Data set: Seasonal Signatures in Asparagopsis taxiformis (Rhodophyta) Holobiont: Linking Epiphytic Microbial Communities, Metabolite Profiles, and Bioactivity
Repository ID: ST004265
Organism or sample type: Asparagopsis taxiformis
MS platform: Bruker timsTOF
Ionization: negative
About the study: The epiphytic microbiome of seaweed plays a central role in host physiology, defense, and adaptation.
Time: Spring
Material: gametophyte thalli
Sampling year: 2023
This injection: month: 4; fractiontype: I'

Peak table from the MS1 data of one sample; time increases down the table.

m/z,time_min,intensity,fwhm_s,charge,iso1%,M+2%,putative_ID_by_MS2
220.9961,0.64,6.8e3,17,-,-,-,
329.0215,0.64,3.6e3,9,-,-,-,
302.0283,0.64,3.5e3,7,-,-,-,
517.0037,0.64,3.4e3,9,-,-,-,
173.0132,0.67,1.0e4,16,-,-,-,
200.8380,0.69,2.3e4,17,-,-,-,
202.8359,0.69,1.0e4,18,-,-,-,
198.8400,0.71,1.1e4,14,-,-,-,
194.9620,0.75,3.6e3,14,-,-,-,
170.9436,0.78,4.5e3,17,-,-,-,
168.9464,0.80,6.9e3,16,-,-,-,
141.0169,3.40,6.9e3,199,-,-,-,
194.9060,3.76,5.9e3,160,-,-,-,
394.8513,4.06,4.9e3,127,-,-,-,
222.9151,4.07,6.4e3,242,-,-,-,
288.8875,4.18,3.9e3,148,-,-,-,
420.1873,4.30,3.3e3,7,-,-,-,
328.8798,4.45,4.8e3,135,-,-,-,
242.1766,4.78,8.1e3,10,1,16,-,
127.0036,4.85,3.6e3,9,-,-,-,
146.9491,5.00,5.1e3,7,-,-,-,
181.1347,5.07,2.6e5,9,1,11,1,
154.1239,5.07,3.4e3,8,-,-,-,
261.0597,5.28,4.4e3,29,-,-,-,
221.0671,5.34,4.6e3,30,-,-,-,
239.0778,5.36,2.6e4,30,1,17,9,
450.6422,5.36,4.7e3,7,-,-,-,
448.6443,5.38,5.9e3,7,-,-,-,
446.6464,5.38,3.2e3,7,-,-,-,
418.1995,5.42,1.0e5,8,1,24,3,
440.1814,5.42,6.7e3,9,1,31,-,
157.1232,5.44,1.2e4,9,-,-,-,
309.1707,5.44,5.8e3,13,-,-,-,
293.1758,5.48,1.4e5,6,1,19,2,C17H25O4-
236.1053,5.48,4.8e4,6,1,15,-,
221.1544,5.48,2.6e4,7,1,17,-,
220.1469,5.48,8.9e3,7,-,-,-,
315.1578,5.48,8.2e3,7,-,-,-,
355.1504,5.48,3.9e3,7,-,-,-,
542.5776,5.59,4.9e3,19,-,-,-,
538.5813,5.61,5.6e3,18,-,-,-,
540.5796,5.63,7.9e3,20,-,-,-,
492.5936,5.65,1.6e4,6,-,-,-,
494.5912,5.65,1.4e4,7,-,-,-,
490.5953,5.65,8.2e3,6,-,-,-,
496.5892,5.65,7.1e3,6,-,-,-,
240.8330,5.65,6.4e3,6,-,-,-,
206.9499,5.96,9.4e3,131,-,-,-,
497.1667,5.96,6.0e3,10,1,26,-,
400.8678,5.97,7.3e3,64,-,-,-,
248.0804,5.99,6.3e3,11,2,37,-,
519.1490,5.99,4.6e3,11,-,-,-,
100.9857,6.02,3.5e3,129,-,-,-,
171.1389,6.04,6.6e3,6,-,-,-,
255.1596,6.04,4.3e3,10,-,-,-,
211.1702,6.13,5.4e3,7,-,-,-,
277.1808,6.15,4.6e5,7,1,18,2,
499.2211,6.15,9.5e3,7,-,-,-,
299.1626,6.15,6.0e3,7,-,-,-,
572.5028,6.22,7.5e3,7,-,-,-,
570.5044,6.22,5.7e3,7,-,-,-,
206.1552,6.22,5.6e3,8,-,-,-,
574.5005,6.22,5.3e3,7,-,-,-,
320.7411,6.22,3.6e3,5,-,-,-,
318.7432,6.22,3.5e3,7,-,-,-,
312.9143,6.26,5.2e3,104,-,-,-,
235.1216,6.28,3.0e4,6,1,16,-,
221.1547,6.28,1.9e4,6,-,-,-,
228.9319,6.28,1.3e4,130,-,-,-,
292.1919,6.28,9.0e3,8,-,-,-,
352.2135,6.28,3.5e3,6,-,-,-,
116.9285,6.30,2.4e4,189,-,-,-,
334.8963,6.30,9.7e3,68,-,-,-,
440.8603,6.30,3.4e3,70,-,-,-,
162.9600,6.32,3.4e3,69,-,-,-,
188.9393,6.35,2.0e4,134,-,-,-,
223.0284,6.35,9.8e3,6,-,-,-,
239.0598,6.35,5.0e3,6,-,-,-,
294.9039,6.37,8.1e3,123,-,-,-,
122.9675,6.37,7.6e3,126,-,-,-,
315.2544,6.39,7.3e3,7,-,-,-,
140.9781,6.46,3.4e3,132,-,-,-,
575.2531,6.53,2.1e4,7,1,31,11,
597.2354,6.53,3.7e3,6,-,-,-,
551.2525,6.55,4.0e3,6,-,-,-,
677.1808,6.59,6.4e3,12,1,36,-,
527.2526,6.62,5.1e5,7,1,26,-,
549.2349,6.62,4.3e4,8,1,29,-,
571.2167,6.62,2.7e4,8,1,24,-,
611.2093,6.62,1.2e4,11,1,25,-,
609.2552,6.62,6.0e3,7,-,-,-,
631.2375,6.62,4.8e3,10,-,-,-,
607.2048,6.64,4.3e3,6,-,-,-,
445.1862,6.67,2.9e4,7,1,33,-,
297.1528,6.67,2.4e4,10,1,17,-,
265.1081,6.67,7.1e3,9,-,-,-,
605.2076,6.67,4.0e3,9,-,-,-,
145.0503,6.67,3.7e3,9,-,-,-,
265.1478,6.69,2.3e4,7,-,-,-,
367.2156,6.69,2.0e4,9,1,22,-,
455.2414,6.69,7.2e3,7,-,-,-,
350.2331,6.69,4.3e3,10,-,-,-,
601.2684,6.74,6.9e4,8,1,33,11,
337.2051,6.74,1.6e4,7,-,-,-,
623.2497,6.74,9.3e3,7,1,33,-,
577.2676,6.74,7.3e3,8,1,31,-,
645.2321,6.74,6.1e3,7,-,-,-,
553.2685,6.76,4.4e4,7,1,29,10,
291.1996,6.76,9.0e3,11,-,-,-,
263.1327,6.76,4.6e3,7,-,-,-,
597.2323,6.76,3.7e3,7,-,-,-,
653.1961,6.76,3.6e3,6,-,-,-,
711.1910,6.78,1.0e4,8,1,37,-,
529.2564,6.81,4.0e4,8,1,26,6,
551.2381,6.81,4.3e3,8,-,-,-,
378.2314,6.81,3.3e3,7,-,-,-,
269.1327,6.83,2.1e4,8,2,27,-,
395.2431,6.83,8.9e3,7,-,-,-,
541.2689,6.85,1.4e4,10,1,27,-,
759.1903,6.85,5.6e3,15,-,-,-,
349.1019,6.85,3.5e3,10,-,-,-,
594.9628,6.88,4.3e3,7,-,-,-,
365.1719,6.88,3.2e3,5,-,-,-,
311.1684,6.92,6.6e4,8,1,20,6,
270.1404,6.92,4.5e4,8,2,30,-,
271.1403,6.92,6.1e3,8,-,-,-,
563.2677,6.92,5.0e3,7,-,-,-,
457.1243,6.92,3.3e3,6,-,-,-,
351.2208,6.94,5.1e4,7,1,18,-,
625.3434,6.94,9.1e3,7,-,-,-,
635.1925,6.94,5.7e3,12,1,29,-,
633.1940,6.94,5.5e3,10,-,-,-,
579.2823,6.94,4.5e3,6,-,-,-,
373.2028,6.94,3.4e3,6,-,-,-,
603.2830,6.97,9.7e3,7,1,33,-,
309.1738,6.97,8.5e3,6,-,-,-,
685.3644,6.97,5.2e3,7,-,-,-,
381.2315,6.97,4.5e3,8,-,-,-,
349.0584,6.99,3.6e3,10,-,-,-,
599.2478,7.02,1.7e4,23,1,29,-,
199.1701,7.02,1.7e4,8,-,-,-,
392.2469,7.02,1.3e4,10,1,22,-,
639.2400,7.02,7.8e3,6,-,-,-,
305.2153,7.02,5.2e3,10,-,-,-,
531.2722,7.02,4.3e3,8,-,-,-,
659.2687,7.02,3.5e3,22,-,-,-,
699.3591,7.05,9.4e3,8,1,42,-,
759.3801,7.05,8.0e3,8,1,45,-,
503.2382,7.05,4.5e3,12,-,-,-,
555.2841,7.08,2.3e6,8,1,27,8,C25H47O11S-
481.2567,7.08,1.1e5,6,1,23,-,LPG 16:1; C22H43O9P [M-H]-
581.1820,7.08,3.2e4,6,1,33,-,
705.2921,7.08,1.6e4,8,1,35,50,
1111.5741,7.08,9.9e3,6,-,-,-,
350.0577,7.08,7.2e3,11,2,24,-,
351.0568,7.08,4.3e3,11,-,-,-,
277.1485,7.10,1.4e5,6,2,34,-,
655.2095,7.10,1.8e4,8,1,43,15,
278.1483,7.10,1.7e4,6,2,34,-,
297.2434,7.10,9.9e3,8,1,21,-,
637.2872,7.10,9.2e3,13,1,29,-,
577.2659,7.13,4.3e4,18,1,28,-,
505.3016,7.13,4.7e3,9,-,-,-,
719.3081,7.13,3.9e3,6,-,-,-,
271.2282,7.13,3.3e3,6,-,-,-,
325.1843,7.15,5.6e4,10,1,20,6,
583.1969,7.15,1.1e4,9,1,38,-,
483.2724,7.18,1.8e5,6,1,24,5,
515.2178,7.18,1.3e4,7,1,25,40,
505.2541,7.18,1.2e4,7,-,-,-,
418.2634,7.18,5.2e3,6,-,-,-,
527.2366,7.18,4.5e3,6,-,-,-,
284.1564,7.21,3.0e4,10,2,31,-,
581.2998,7.21,1.5e4,8,1,32,-,
293.1780,7.21,1.2e4,7,-,-,-,
421.2262,7.23,1.2e5,7,1,23,6,
443.2081,7.23,3.5e3,5,-,-,-,
531.3174,7.25,4.5e3,6,-,-,-,
383.2434,7.25,3.8e3,14,-,-,-,
667.2107,7.27,8.7e3,7,1,27,-,
295.2281,7.27,8.4e3,11,1,21,-,
509.2878,7.29,4.0e4,7,1,28,6,
531.2702,7.29,4.4e3,7,-,-,-,
459.2746,7.29,4.2e3,7,-,-,-,
599.3099,7.31,5.2e3,8,-,-,-,
228.9319,7.33,4.7e3,19,-,-,-,
122.9675,7.33,4.3e3,21,-,-,-,
321.1747,7.33,4.3e3,6,-,-,-,
299.2591,7.33,4.2e3,11,-,-,-,
569.2993,7.33,3.9e3,5,-,-,-,
435.2749,7.33,3.8e3,7,-,-,-,
188.9394,7.35,9.0e3,19,-,-,-,
339.1999,7.41,4.2e4,9,1,22,6,
225.1861,7.41,5.0e3,8,-,-,-,
737.3323,7.41,3.6e3,18,-,-,-,
683.3315,7.44,1.3e4,7,1,32,-,
423.2513,7.44,4.9e3,5,-,-,-,
653.3016,7.47,4.2e3,7,-,-,-,
785.3727,7.47,3.8e3,8,-,-,-,
697.3394,7.50,1.2e4,19,1,29,-,
337.2054,7.50,3.8e3,6,-,-,-,
653.3754,7.52,3.4e5,7,1,33,8,
713.3962,7.52,3.0e5,7,1,36,10,
675.3572,7.52,3.9e4,9,1,36,9,
699.3777,7.52,3.1e4,9,1,34,-,
689.3518,7.52,2.0e4,7,1,33,36,
781.2877,7.52,8.2e3,7,-,-,-,
735.3775,7.52,7.0e3,10,1,41,-,
213.1861,7.52,6.0e3,8,-,-,-,
537.3064,7.52,4.6e3,8,-,-,-,
716.3720,7.52,3.9e3,6,-,-,-,
597.3280,7.52,3.5e3,9,-,-,-,
583.3158,7.57,4.3e4,6,1,29,10,
461.2908,7.57,4.3e3,8,-,-,-,
437.2911,7.59,4.1e3,6,-,-,-,
409.2713,7.61,7.9e3,7,1,22,-,
243.1965,7.63,3.9e3,50,-,-,-,
473.2827,7.64,1.3e4,6,1,27,-,
297.2436,7.64,1.1e4,10,1,25,-,
679.3908,7.67,1.7e4,7,1,37,-,
417.2103,7.67,4.5e3,10,1,31,-,
739.4115,7.69,1.2e4,7,1,44,-,
701.3727,7.69,5.1e3,7,-,-,-,
705.2338,7.70,4.1e3,4,-,-,-,
703.2363,7.70,3.3e3,6,-,-,-,
122.9675,7.74,4.0e3,48,-,-,-,
299.2016,7.76,3.1e4,7,1,23,-,
623.4162,7.76,1.1e4,7,1,43,-,
206.9499,7.78,4.1e3,33,-,-,-,
357.2539,7.82,4.3e3,4,-,-,-,
233.1546,7.87,1.3e4,6,1,20,-,
239.2017,7.87,8.4e3,9,-,-,-,
883.2993,7.87,3.4e3,5,-,-,-,
255.2330,7.89,3.9e4,11,1,19,-,
188.9393,7.91,9.0e3,46,-,-,-,
301.2173,7.97,3.6e4,7,1,20,-,
227.2017,7.99,1.7e5,6,1,15,2,
277.2176,8.08,9.3e3,11,1,24,-,
535.2859,8.10,3.5e3,6,-,-,-,
250.1451,8.10,3.3e3,5,-,-,-,
491.3223,8.13,4.6e4,6,1,24,6,
551.3434,8.13,3.7e4,6,1,27,6,
527.2990,8.13,1.5e4,6,1,25,27,
513.3044,8.13,9.9e3,6,1,31,-,
537.3279,8.13,6.5e3,6,-,-,-,
681.4056,8.13,4.7e3,5,-,-,-,
741.4272,8.13,4.5e3,6,-,-,-,
327.2904,8.15,4.6e3,7,-,-,-,
449.2218,8.17,3.4e3,4,-,-,-,
437.3035,8.19,3.5e3,7,-,-,-,
666.0593,8.22,5.4e3,6,-,-,-,
495.3237,8.26,3.9e3,8,-,-,-,
205.1598,8.28,2.1e5,6,1,15,-,
511.3271,8.28,3.3e3,20,-,-,-,
253.2173,8.32,1.6e5,9,1,18,-,
291.1965,8.37,3.3e4,6,1,20,-,
281.2485,8.37,1.2e4,18,1,21,-,
303.2326,8.43,3.6e4,6,1,22,-,
241.2171,8.47,1.4e5,8,1,16,-,
279.2330,8.54,1.4e5,7,1,20,-,
353.3060,8.54,2.8e4,7,1,22,-,
525.3427,8.56,6.4e3,26,1,32,-,
433.3321,8.58,4.3e3,7,-,-,-,
301.2172,8.64,1.6e4,18,1,22,-,
271.2279,8.66,6.6e3,78,1,24,-,
439.3062,8.69,2.3e4,12,1,28,-,C25H43O6-
484.3051,8.69,1.0e4,5,1,25,-,
690.2829,8.71,9.6e3,56,-,-,-,
465.3051,8.73,3.5e3,10,-,-,-,
307.1955,8.75,5.1e3,35,-,-,-,
267.2329,8.77,4.0e4,11,1,18,-,
352.3218,8.77,1.9e4,7,1,23,-,
351.2902,8.77,1.4e4,8,1,23,-,
306.1993,8.77,1.3e4,32,-,-,-,
412.3426,8.77,1.3e4,7,1,28,-,
549.3823,8.77,5.5e3,7,-,-,-,
334.3115,8.77,4.5e3,6,-,-,-,
522.3807,8.77,4.2e3,12,-,-,-,
398.3273,8.77,3.4e3,6,-,-,-,
534.3015,8.80,8.4e3,6,-,-,-,
305.2487,8.85,7.2e3,11,1,20,-,
350.3063,8.85,3.7e3,16,-,-,-,
428.3379,8.85,3.4e3,9,-,-,-,
447.3472,8.87,5.0e3,7,-,-,-,
446.2412,8.87,4.8e3,67,-,-,-,
479.3191,8.87,3.7e3,8,-,-,-,
331.2880,8.91,4.2e3,64,-,-,-,
672.2924,8.93,4.2e3,21,-,-,-,
255.2331,8.96,2.5e6,8,1,17,2,
329.2881,8.96,6.5e4,71,-,-,-,
785.4507,8.96,4.1e4,7,1,45,16,
585.5280,8.96,3.4e4,9,1,40,12,
590.4456,8.96,1.3e4,7,1,42,-,
561.4372,8.96,6.1e3,7,1,43,-,
323.2204,8.96,5.1e3,8,-,-,-,
729.6245,8.96,4.7e3,8,1,60,-,
337.2363,8.96,4.4e3,7,-,-,-,
935.4172,8.96,3.9e3,18,1,45,99,
295.2259,8.96,3.8e3,7,-,-,-,
549.3828,8.99,1.1e4,8,-,-,-,
658.2770,8.99,4.3e3,18,1,33,-,
467.2314,8.99,4.0e3,67,-,-,-,
516.2878,8.99,3.8e3,41,1,32,-,
889.4176,8.99,3.7e3,7,-,-,-,
355.3217,9.02,1.0e5,8,1,25,4,C22H43O3-
667.4093,9.02,3.3e4,8,1,36,12,
680.3175,9.02,4.2e3,30,1,35,-,
701.3270,9.04,8.7e3,37,1,20,-,
761.4514,9.04,5.8e3,8,1,43,-,
330.2908,9.07,1.6e4,68,-,-,-,
443.2418,9.09,3.7e4,71,1,31,43,
811.4665,9.09,4.4e3,12,1,46,-,
303.2332,9.12,2.7e4,10,1,22,-,
651.4478,9.12,8.5e3,9,1,40,-,
947.3231,9.12,3.5e3,10,1,48,-,
281.2487,9.15,1.2e6,9,1,20,2,
655.4214,9.15,1.6e5,6,1,43,10,
691.3979,9.15,4.2e4,6,1,42,38,C39H60ClO8-
611.5439,9.15,1.8e4,11,1,46,13,
701.4264,9.15,9.5e3,7,-,-,-,C40H61O10-
755.6409,9.15,3.4e3,9,-,-,-,
563.3988,9.18,1.8e4,11,1,36,9,
295.2645,9.18,1.7e4,12,1,23,-,
604.4617,9.18,1.6e4,7,1,42,-,
787.4665,9.18,1.1e4,9,1,45,-,
737.4511,9.21,2.5e5,9,1,40,13,
461.3635,9.21,1.6e4,7,-,-,-,
921.3888,9.21,8.4e3,7,-,-,-,
695.3115,9.27,1.6e4,5,-,-,-,
763.4666,9.30,6.1e4,7,1,49,15,
467.2864,9.30,3.0e4,59,1,36,-,
547.4038,9.30,6.0e3,7,-,-,-,
407.2652,9.33,1.0e5,64,1,29,11,
845.3907,9.33,7.8e3,9,1,45,-,
813.4823,9.33,7.7e3,9,1,44,-,
843.3930,9.33,6.6e3,9,1,45,-,
574.4507,9.33,4.4e3,7,-,-,-,
415.3066,9.33,4.2e3,9,-,-,-,
423.4206,9.33,3.9e3,69,-,-,-,
307.2644,9.36,7.4e3,13,-,-,-,
789.4820,9.39,1.4e4,7,1,46,-,
589.4147,9.39,8.6e3,9,1,42,-,
997.4202,9.39,6.9e3,11,1,50,-,
665.4387,9.39,3.6e3,7,-,-,-,
839.4975,9.42,2.5e5,7,1,48,17,
269.2487,9.42,2.0e5,9,1,19,2,
577.4139,9.42,2.2e4,9,1,34,-,
751.4664,9.42,1.7e4,7,1,45,-,
599.5442,9.45,5.0e3,9,1,44,-,
453.2708,9.48,2.2e4,37,1,30,-,
815.4977,9.48,6.7e3,6,-,-,-,
1001.3696,9.51,1.3e4,9,1,54,49,
949.4198,9.51,9.9e3,7,-,-,-,
691.4549,9.51,8.0e3,7,-,-,-,
548.4083,9.51,6.2e3,11,-,-,-,
603.4308,9.51,3.6e3,13,1,47,-,
591.4297,9.55,4.8e4,9,1,35,10,
658.2767,9.55,2.6e4,11,1,29,-,
242.1763,9.55,1.6e4,13,-,-,-,
672.2928,9.55,1.3e4,13,1,32,-,
297.2791,9.55,3.2e3,9,-,-,-,
765.4820,9.58,1.9e6,9,1,43,14,
720.2942,9.61,3.6e3,11,-,-,-,
653.4273,9.61,3.4e3,24,1,48,-,
791.4973,9.64,8.6e4,7,1,46,16,
841.5119,9.64,1.9e4,8,1,42,18,
575.4343,9.64,1.5e4,6,1,36,-,
602.4454,9.64,4.1e3,11,-,-,-,
567.3899,9.67,1.6e4,11,1,45,-,
157.1233,9.67,9.7e3,13,-,-,-,
953.3692,9.67,8.3e3,6,-,-,-,
573.4191,9.67,6.8e3,8,-,-,-,
295.2643,9.70,1.3e5,9,1,19,-,
561.4191,9.70,2.7e4,8,1,28,-,
817.5115,9.70,4.2e3,8,-,-,-,
339.3270,9.73,7.4e4,11,1,23,3,
223.0283,9.73,1.0e4,9,-,-,-,
369.3009,9.76,8.8e4,8,1,25,-,
779.4976,9.76,3.4e4,8,1,44,-,
605.4453,9.76,8.5e3,11,1,45,-,
616.4615,9.80,1.2e4,8,-,-,-,
640.3025,9.80,1.2e4,17,1,35,-,
743.4863,9.80,5.5e3,8,-,-,-,
563.3410,9.80,3.4e3,28,1,53,-,
686.3081,9.83,1.8e5,17,1,31,6,
700.3238,9.83,9.7e4,15,1,32,6,
516.2882,9.83,1.6e4,15,1,29,-,
476.2759,9.83,6.9e3,17,1,29,-,
676.2780,9.83,6.6e3,15,1,31,38,
496.2818,9.83,6.5e3,15,1,37,-,
680.3178,9.83,5.1e3,19,1,37,-,
556.3009,9.83,5.1e3,17,-,-,-,
405.0365,9.83,4.5e3,15,-,-,-,
575.4349,9.86,5.6e4,7,1,37,10,
658.2773,9.86,3.8e4,11,1,27,6,
672.2926,9.86,2.4e4,11,1,27,-,
667.4212,9.86,1.1e4,7,-,-,-,
488.2568,9.86,4.9e3,11,-,-,-,
391.0210,9.86,4.6e3,17,-,-,-,
612.2721,9.86,4.0e3,11,-,-,-,
